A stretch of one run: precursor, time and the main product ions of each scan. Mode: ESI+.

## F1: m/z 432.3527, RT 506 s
(98.9832 | 100)
(113.0907 | 4)
(116.9940 | 5)
(164.0813 | 5)
(191.1106 | 18)
(199.9854 | 5)
(228.9946 | 5)
(247.0126 | 4)
(267.1647 | 5)
(283.2601 | 11)

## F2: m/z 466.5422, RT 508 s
(89.0593 | 10)
(109.9894 | 8)
(113.0572 | 8)
(139.0670 | 9)
(139.0876 | 8)
(178.1109 | 8)
(189.1101 | 8)
(407.3188 | 7)
(463.3102 | 8)
(466.5375 | 100)

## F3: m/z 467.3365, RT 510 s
(77.9192 | 3)
(89.0591 | 4)
(133.0904 | 3)
(147.1143 | 3)
(227.2051 | 3)
(250.1023 | 3)
(407.2366 | 3)
(448.4161 | 3)
(465.4831 | 3)
(467.3334 | 100)

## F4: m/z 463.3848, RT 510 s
(98.9803 | 39)
(125.1006 | 46)
(223.0637 | 68)
(227.1922 | 32)
(238.0993 | 33)
(240.2670 | 33)
(299.0685 | 54)
(311.2954 | 59)
(447.3967 | 39)
(463.3822 | 100)

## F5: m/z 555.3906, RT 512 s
(87.0429 | 2)
(202.1370 | 2)
(227.1985 | 4)
(228.2031 | 2)
(450.9758 | 2)
(511.3080 | 2)
(552.5276 | 3)
(553.3490 | 5)
(553.4189 | 2)
(555.3850 | 100)

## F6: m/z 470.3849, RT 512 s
(209.1373 | 12)
(214.9895 | 13)
(230.2185 | 17)
(245.1289 | 11)
(262.7791 | 11)
(433.2887 | 14)
(467.3111 | 10)
(467.5352 | 38)
(468.5344 | 13)
(470.3916 | 100)

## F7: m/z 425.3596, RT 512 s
(109.0953 | 8)
(117.0523 | 9)
(121.0988 | 8)
(135.1134 | 8)
(149.0206 | 8)
(196.1294 | 8)
(203.1773 | 7)
(311.2941 | 9)
(367.2332 | 6)
(425.3558 | 100)

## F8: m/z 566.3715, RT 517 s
(117.0558 | 7)
(117.0903 | 9)
(138.9269 | 7)
(159.1006 | 6)
(227.2013 | 40)
(281.2986 | 11)
(282.2771 | 15)
(284.2689 | 8)
(310.3145 | 20)
(566.3759 | 100)

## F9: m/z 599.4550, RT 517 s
(81.0303 | 7)
(87.0431 | 8)
(101.0962 | 5)
(115.1103 | 8)
(117.0881 | 11)
(214.1592 | 6)
(235.1672 | 6)
(243.1766 | 10)
(287.1499 | 6)
(599.4499 | 100)

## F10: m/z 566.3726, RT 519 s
(199.1664 | 9)
(227.2019 | 28)
(228.2069 | 13)
(233.1748 | 10)
(282.2838 | 22)
(285.2947 | 7)
(310.3080 | 51)
(311.3116 | 14)
(564.3821 | 8)
(566.3685 | 100)

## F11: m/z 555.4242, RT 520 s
(79.0541 | 4)
(133.0841 | 4)
(146.0829 | 3)
(210.1132 | 3)
(282.2757 | 5)
(510.2871 | 3)
(552.3918 | 3)
(553.3428 | 5)
(553.8506 | 5)
(555.4263 | 100)

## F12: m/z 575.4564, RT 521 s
(86.0584 | 11)
(87.0433 | 20)
(99.0788 | 11)
(117.0898 | 21)
(171.1479 | 11)
(175.1326 | 21)
(199.1675 | 100)
(227.2019 | 64)
(255.2323 | 20)
(573.3636 | 18)

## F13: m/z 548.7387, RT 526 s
(87.0418 | 46)
(99.0795 | 33)
(117.0898 | 100)
(171.1351 | 30)
(175.1331 | 75)
(199.1706 | 44)
(213.9733 | 24)
(227.2010 | 31)
(228.2156 | 25)
(296.2633 | 52)

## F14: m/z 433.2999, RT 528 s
(80.9724 | 6)
(98.9830 | 100)
(116.9945 | 13)
(180.9807 | 5)
(194.9990 | 5)
(198.0081 | 8)
(213.0061 | 9)
(229.0008 | 5)
(431.3340 | 4)
(433.2982 | 16)

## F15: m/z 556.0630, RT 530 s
(81.0303 | 42)
(117.0897 | 100)
(175.1308 | 66)
(186.1262 | 36)
(233.1757 | 24)
(234.1737 | 14)
(291.2112 | 26)
(553.3477 | 14)
(553.4080 | 23)
(554.4215 | 22)

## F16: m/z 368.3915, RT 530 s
(200.2015 | 8)
(228.2296 | 5)
(239.1105 | 6)
(285.0190 | 12)
(349.3118 | 8)
(350.3240 | 9)
(368.3889 | 100)

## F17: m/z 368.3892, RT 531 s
(91.0571 | 4)
(172.1671 | 3)
(183.1814 | 6)
(219.2112 | 3)
(245.1625 | 3)
(260.2438 | 4)
(322.2368 | 4)
(353.2331 | 3)
(355.0675 | 4)
(368.3914 | 100)

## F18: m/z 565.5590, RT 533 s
(215.1410 | 18)
(244.1734 | 18)
(282.2826 | 96)
(283.2823 | 43)
(299.3057 | 41)
(300.2950 | 16)
(309.3242 | 27)
(310.3125 | 100)
(311.3184 | 37)
(563.3803 | 21)

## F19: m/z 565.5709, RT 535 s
(117.0907 | 15)
(281.2962 | 12)
(282.2795 | 62)
(283.2792 | 13)
(309.3279 | 13)
(310.3117 | 47)
(311.3157 | 13)
(327.3401 | 15)
(563.3771 | 12)
(565.5677 | 100)

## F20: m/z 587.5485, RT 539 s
(117.0927 | 11)
(146.1054 | 7)
(227.2115 | 6)
(292.2266 | 8)
(359.2389 | 7)
(531.2605 | 7)
(558.0061 | 25)
(559.0112 | 6)
(584.3863 | 6)
(587.5528 | 100)

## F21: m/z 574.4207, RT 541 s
(81.0303 | 56)
(87.0446 | 35)
(117.0925 | 100)
(175.1334 | 32)
(186.1230 | 55)
(197.1112 | 23)
(233.1787 | 23)
(235.1588 | 19)
(291.2189 | 22)
(572.0339 | 31)

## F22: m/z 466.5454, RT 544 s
(120.0497 | 66)
(133.0830 | 66)
(171.1383 | 52)
(200.1210 | 68)
(212.2365 | 59)
(270.3155 | 64)
(299.0681 | 100)
(374.0938 | 55)
(436.1143 | 86)
(449.0965 | 55)

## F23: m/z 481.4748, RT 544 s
(87.0424 | 28)
(98.9832 | 11)
(117.0931 | 12)
(145.0791 | 12)
(225.2285 | 17)
(226.2194 | 30)
(227.2145 | 17)
(282.2773 | 39)
(299.3028 | 22)
(481.4741 | 100)

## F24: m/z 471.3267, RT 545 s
(86.0972 | 10)
(133.0793 | 8)
(157.0856 | 9)
(172.0130 | 9)
(195.1190 | 9)
(371.1754 | 10)
(468.5385 | 10)
(469.2884 | 10)
(469.5624 | 12)
(471.3326 | 100)

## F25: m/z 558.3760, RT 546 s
(124.0852 | 100)
(202.8734 | 24)
(227.2012 | 22)
(264.2692 | 23)
(280.2711 | 32)
(282.2814 | 33)
(503.3208 | 49)
(515.3089 | 26)
(556.4208 | 36)
(558.3736 | 85)

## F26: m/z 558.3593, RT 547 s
(87.0452 | 42)
(124.0912 | 53)
(141.1612 | 49)
(203.1318 | 55)
(266.2857 | 41)
(408.3136 | 53)
(452.8910 | 67)
(555.3757 | 100)
(556.3672 | 55)
(556.4363 | 61)

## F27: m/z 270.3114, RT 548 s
(139.0729 | 5)
(145.1026 | 6)
(185.1717 | 8)
(189.1112 | 6)
(210.0842 | 5)
(230.2473 | 6)
(233.1598 | 8)
(233.2242 | 6)
(270.3147 | 100)

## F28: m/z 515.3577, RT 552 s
(84.0454 | 15)
(121.0987 | 10)
(152.0802 | 10)
(158.1211 | 10)
(295.0896 | 11)
(347.1350 | 9)
(441.0471 | 11)
(512.4969 | 22)
(513.5067 | 11)
(515.3548 | 100)

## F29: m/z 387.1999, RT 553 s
(103.0334 | 7)
(126.1055 | 7)
(322.3299 | 6)
(341.1990 | 11)
(360.1841 | 8)
(368.3276 | 8)
(385.2532 | 41)
(385.2896 | 22)
(385.3452 | 13)
(387.2002 | 100)

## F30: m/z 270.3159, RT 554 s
(99.0844 | 7)
(195.1353 | 5)
(243.1691 | 6)
(268.7898 | 6)
(270.3179 | 100)

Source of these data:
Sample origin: Homo sapiens
Instrument: maXis impact HD
Method: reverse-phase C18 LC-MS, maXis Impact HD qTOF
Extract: 90% ethanol-water
Material: stool (fecal swab)
Data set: American Gut Phase 1 - Metabolomics
Keywords: human, stool, fecal, metabolome
